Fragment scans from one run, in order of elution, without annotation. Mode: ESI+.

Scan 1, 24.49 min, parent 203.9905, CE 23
mz,intensity
71.0326,12
150.0414,14
168.8628,18
170.9211,14
203.9907,100

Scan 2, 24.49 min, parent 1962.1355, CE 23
mz,intensity
180.8318,76
212.5492,84
239.0523,100
368.0321,88
671.9148,80
1161.3517,88
1730.8384,95

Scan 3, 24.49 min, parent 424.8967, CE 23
mz,intensity
57.9087,100
193.0849,96
197.0194,96
252.0930,91
259.8465,100

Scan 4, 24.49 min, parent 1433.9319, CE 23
mz,intensity
150.9983,91
167.9500,88
389.7372,91
805.6188,95
1391.4484,100

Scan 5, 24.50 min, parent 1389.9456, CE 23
mz,intensity
160.4402,100
216.2768,83
314.8848,93
454.1837,97

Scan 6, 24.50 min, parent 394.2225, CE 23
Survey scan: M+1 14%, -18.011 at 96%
mz,intensity
80.9801,17
116.0113,19
118.1089,18
163.1327,16
203.0851,100
266.7535,17
373.2025,19

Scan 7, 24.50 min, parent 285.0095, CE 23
mz,intensity
84.9058,100
128.8629,84
267.3086,89

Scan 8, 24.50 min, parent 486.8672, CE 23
mz,intensity
119.0620,76
168.1019,73
187.8293,100
216.0425,78
361.7186,97
461.7196,83

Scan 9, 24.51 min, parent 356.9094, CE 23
mz,intensity
70.0303,29
71.9231,32
73.0467,58
91.0574,55
122.0226,27
287.0070,100
316.8644,32

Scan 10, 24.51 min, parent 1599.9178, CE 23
mz,intensity
176.3896,82
193.3168,87
208.8528,100
217.1641,100
234.8979,80
241.0351,76
298.4227,90
451.8434,91
499.8849,87
779.6434,86
932.7509,90
1092.1609,95

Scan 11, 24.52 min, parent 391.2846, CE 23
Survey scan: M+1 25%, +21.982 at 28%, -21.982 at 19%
mz,intensity
55.9322,56
94.0393,62
162.8883,56
174.8973,52
202.0656,100

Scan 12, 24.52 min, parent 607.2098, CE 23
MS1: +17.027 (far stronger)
mz,intensity
99.0771,94
302.3317,92
328.8098,100
466.1684,97

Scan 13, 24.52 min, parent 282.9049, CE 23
mz,intensity
64.0801,75
88.9622,87
112.0020,75
125.1057,83
164.9386,80
232.9288,100

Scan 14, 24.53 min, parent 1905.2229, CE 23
mz,intensity
301.7799,81
386.3363,73
397.1468,66
412.0314,66
484.3784,66
597.5980,69
711.1438,83
972.7208,86
1844.0293,100
1865.6965,90

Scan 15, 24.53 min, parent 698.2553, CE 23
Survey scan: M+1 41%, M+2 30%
mz,intensity
162.1742,41
221.0837,57
231.2789,37
295.1042,71
369.1215,100

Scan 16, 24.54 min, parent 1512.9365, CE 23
mz,intensity
163.7648,80
193.6135,93
195.5904,79
232.7126,78
257.2772,83
274.9802,95
296.8193,84
347.4658,95
407.4709,87
1031.6272,100
1268.6549,97
1357.0791,84
1399.9409,77

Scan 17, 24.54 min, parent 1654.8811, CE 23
mz,intensity
187.2413,91
294.5857,90
303.7053,86
402.1562,87
468.7099,100
545.7002,91
658.0262,81
729.5319,99
1006.2320,94
1289.2572,91
1489.2484,93

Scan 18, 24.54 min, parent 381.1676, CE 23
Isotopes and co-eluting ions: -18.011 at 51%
mz,intensity
67.0753,6
91.8629,7
169.1180,6
251.2612,6
381.1672,100

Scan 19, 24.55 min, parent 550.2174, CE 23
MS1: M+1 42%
mz,intensity
126.1590,88
145.1127,84
273.3087,93
314.1344,92
314.9505,100

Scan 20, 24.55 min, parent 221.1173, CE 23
mz,intensity
55.0696,6
90.9768,35
106.1354,6
114.1029,6
151.8583,5
221.1172,100

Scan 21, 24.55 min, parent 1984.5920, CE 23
mz,intensity
153.2302,64
162.2902,77
183.6724,63
188.2780,68
204.1743,67
418.4713,63
502.6947,72
597.8275,65
744.6129,81
990.0999,69
1164.0385,73
1199.4567,100

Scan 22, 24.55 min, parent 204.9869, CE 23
mz,intensity
47.0442,9
58.0327,9
63.9537,10
106.0834,11
153.1672,11
177.0050,12
204.9867,100

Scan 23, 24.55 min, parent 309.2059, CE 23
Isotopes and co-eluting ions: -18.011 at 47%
mz,intensity
66.0716,81
78.9984,90
94.9220,80
148.8217,91
210.8006,100
255.1339,84

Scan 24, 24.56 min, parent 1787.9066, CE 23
mz,intensity
153.4704,100
157.5378,90
172.7578,74
182.6414,87
285.3601,83
317.7932,80
488.8586,82
1000.0858,94

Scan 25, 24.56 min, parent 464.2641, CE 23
mz,intensity
52.5146,92
60.2224,87
152.2490,82
155.3648,89
155.4658,83
171.1174,89
180.3103,82
219.1229,87
395.7520,100

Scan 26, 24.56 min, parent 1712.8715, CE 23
mz,intensity
234.5569,67
288.3966,78
360.3483,78
403.2993,74
483.2173,79
533.2281,85
725.6381,72
1170.1382,100
1266.4425,93
1318.8026,98

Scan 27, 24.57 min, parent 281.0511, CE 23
mz,intensity
68.0145,57
98.0338,71
113.1248,69
154.1458,63
281.0518,100

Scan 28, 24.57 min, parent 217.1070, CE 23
mz,intensity
61.9030,26
102.9414,25
107.0084,23
155.0704,32
217.1060,100

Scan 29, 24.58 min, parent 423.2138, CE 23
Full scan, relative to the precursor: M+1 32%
mz,intensity
52.9671,8
87.8728,9
295.7379,8
316.1640,8
423.2141,100

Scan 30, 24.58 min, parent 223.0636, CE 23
mz,intensity
72.0792,17
173.9158,17
223.0640,100

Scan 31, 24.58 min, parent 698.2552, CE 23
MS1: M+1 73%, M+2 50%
mz,intensity
80.9479,100
234.1273,92
319.1442,94
383.7229,98
442.6787,87
517.3231,100

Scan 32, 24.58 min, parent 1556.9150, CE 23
mz,intensity
164.2036,83
178.7203,100
181.5842,87
252.0072,84
338.1070,88
358.5837,92
440.2213,82
561.3289,92
581.7246,86
710.1876,86
1139.9989,100

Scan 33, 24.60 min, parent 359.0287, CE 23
mz,intensity
92.0851,87
127.0861,83
167.0954,100
339.6766,98

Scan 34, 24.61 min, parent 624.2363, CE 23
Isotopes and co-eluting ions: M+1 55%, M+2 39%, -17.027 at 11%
mz,intensity
170.1151,56
295.1034,93
366.8410,56
369.1216,100
580.9075,53

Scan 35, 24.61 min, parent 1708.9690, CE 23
mz,intensity
194.2919,87
368.6235,86
383.4348,97
386.9375,79
414.8455,95
417.1548,93
650.5856,96
679.0174,92
821.0728,99
1038.1454,100
1187.2925,100

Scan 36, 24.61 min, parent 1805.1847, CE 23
mz,intensity
176.5363,79
180.0055,78
211.8939,81
315.8369,80
343.5396,100
344.9124,94
358.3549,87
379.1266,87
388.9158,87
1140.9099,97

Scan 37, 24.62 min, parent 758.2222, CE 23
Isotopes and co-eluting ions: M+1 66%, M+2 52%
mz,intensity
149.0450,7
167.0558,8
221.0849,12
225.0436,7
239.0953,15
281.0507,32
295.1034,8
299.0619,100
341.0179,7
355.0701,42
359.0285,34
415.0355,35
429.0883,51
503.1073,50

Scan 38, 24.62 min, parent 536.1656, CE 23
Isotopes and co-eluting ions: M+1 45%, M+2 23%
mz,intensity
56.9416,26
71.0341,23
88.9782,25
188.7847,23
281.0509,52
299.0619,100
415.0365,56
489.9516,24
503.1113,35

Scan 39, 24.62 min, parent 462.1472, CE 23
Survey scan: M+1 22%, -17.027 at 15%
mz,intensity
254.2192,79
267.2898,88
283.0555,95
284.0780,100
334.2622,88

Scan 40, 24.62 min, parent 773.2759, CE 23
mz,intensity
151.8435,92
235.8990,100
248.8645,87
275.9286,90
427.7183,96

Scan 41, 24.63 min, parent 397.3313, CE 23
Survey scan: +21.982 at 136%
mz,intensity
57.9093,61
62.9588,52
172.7882,64
196.8199,51
219.8574,63
346.9763,88
370.4333,60
397.3326,100

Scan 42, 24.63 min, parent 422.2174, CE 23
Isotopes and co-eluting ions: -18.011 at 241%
mz,intensity
59.6764,96
61.7631,83
66.9396,94
77.4573,96
84.3390,91
96.8617,99
113.6147,100
124.3398,98
132.6789,99
224.7784,95

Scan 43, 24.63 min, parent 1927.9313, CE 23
mz,intensity
161.4792,83
168.6595,89
366.1239,84
446.0867,100
594.7126,96
632.0408,89
732.8741,89
886.1560,94
941.7148,92
951.9464,93

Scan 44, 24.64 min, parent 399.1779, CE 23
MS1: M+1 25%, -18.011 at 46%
mz,intensity
96.9084,3
112.9802,4
242.1758,3
266.1487,3
381.0638,3
399.1777,100

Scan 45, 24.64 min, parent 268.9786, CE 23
mz,intensity
61.9688,50
69.0585,50
93.0782,57
202.0655,100
210.9872,54
268.9781,63

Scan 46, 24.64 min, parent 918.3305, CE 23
mz,intensity
205.9623,79
401.9334,86
428.3137,100
457.3092,94

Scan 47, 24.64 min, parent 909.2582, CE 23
mz,intensity
97.0523,79
107.9770,100
134.1774,72
254.9994,82
625.0466,79

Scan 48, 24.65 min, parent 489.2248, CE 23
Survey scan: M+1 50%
mz,intensity
81.9626,7
91.0516,6
169.0690,6
173.8218,7
372.2870,7
376.7349,8
469.9517,7
489.2248,100

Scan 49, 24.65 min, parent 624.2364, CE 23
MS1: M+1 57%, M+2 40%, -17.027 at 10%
mz,intensity
88.9782,86
123.0437,89
179.0238,80
241.8583,100
618.1161,91

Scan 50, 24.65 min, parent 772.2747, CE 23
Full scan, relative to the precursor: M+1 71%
mz,intensity
87.8695,65
93.0243,63
107.9670,100
140.1624,62
147.1715,66
218.2049,64
295.1035,70
334.0899,67
439.5092,71
612.6494,70

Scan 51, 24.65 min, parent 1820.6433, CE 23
mz,intensity
162.5889,81
165.6572,88
425.6707,95
1055.2855,100

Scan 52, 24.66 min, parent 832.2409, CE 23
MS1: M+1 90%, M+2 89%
mz,intensity
90.9768,7
104.9342,7
112.9411,6
221.0848,14
222.7701,7
225.0440,7
239.0951,9
281.0519,11
289.3311,6
299.0623,25
355.0700,100
415.0379,17
429.0899,20
632.5090,7

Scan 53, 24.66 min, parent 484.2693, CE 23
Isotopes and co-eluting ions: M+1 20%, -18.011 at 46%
mz,intensity
64.0907,50
165.0849,54
196.8432,42
200.2478,48
207.9806,43
241.0285,44
271.1705,45
292.8074,39
309.0442,46
374.3966,44
468.9992,50
484.2743,100

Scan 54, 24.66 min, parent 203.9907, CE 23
mz,intensity
126.9911,15
166.8552,16
201.0853,15
203.9903,100

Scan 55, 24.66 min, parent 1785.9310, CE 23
mz,intensity
175.2731,95
197.1687,81
214.6599,86
391.7485,90
558.4065,86
1335.6614,100

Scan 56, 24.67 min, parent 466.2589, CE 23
mz,intensity
126.1291,100
139.8880,85
175.8397,96
202.0439,84
210.7859,87
413.2854,91

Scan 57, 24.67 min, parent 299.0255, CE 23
mz,intensity
91.8916,100
100.8570,97

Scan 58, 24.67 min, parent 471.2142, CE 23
mz,intensity
182.2018,29
195.2023,26
228.9399,27
319.7064,27
449.8139,27
471.2137,100

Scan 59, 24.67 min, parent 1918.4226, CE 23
mz,intensity
227.5228,85
428.0517,84
558.4325,81
621.6929,85
648.4340,80
1379.5422,94
1383.7924,100
1394.1460,86

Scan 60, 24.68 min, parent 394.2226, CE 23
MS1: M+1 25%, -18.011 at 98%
mz,intensity
79.0336,100
122.0306,95
132.1354,82
199.1358,84
311.9473,76
343.2834,75
356.9085,82

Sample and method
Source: Homo sapiens
MS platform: Thermo Orbitrap Exploris 240
Preparation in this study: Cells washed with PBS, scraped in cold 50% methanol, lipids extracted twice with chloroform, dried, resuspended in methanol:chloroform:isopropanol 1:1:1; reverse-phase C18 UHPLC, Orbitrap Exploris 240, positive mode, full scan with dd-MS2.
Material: cultured fibroblast cells
Strain: HFF-hTERT fibroblasts
Treatment: mock infection
Time: 24 hours post infection
Run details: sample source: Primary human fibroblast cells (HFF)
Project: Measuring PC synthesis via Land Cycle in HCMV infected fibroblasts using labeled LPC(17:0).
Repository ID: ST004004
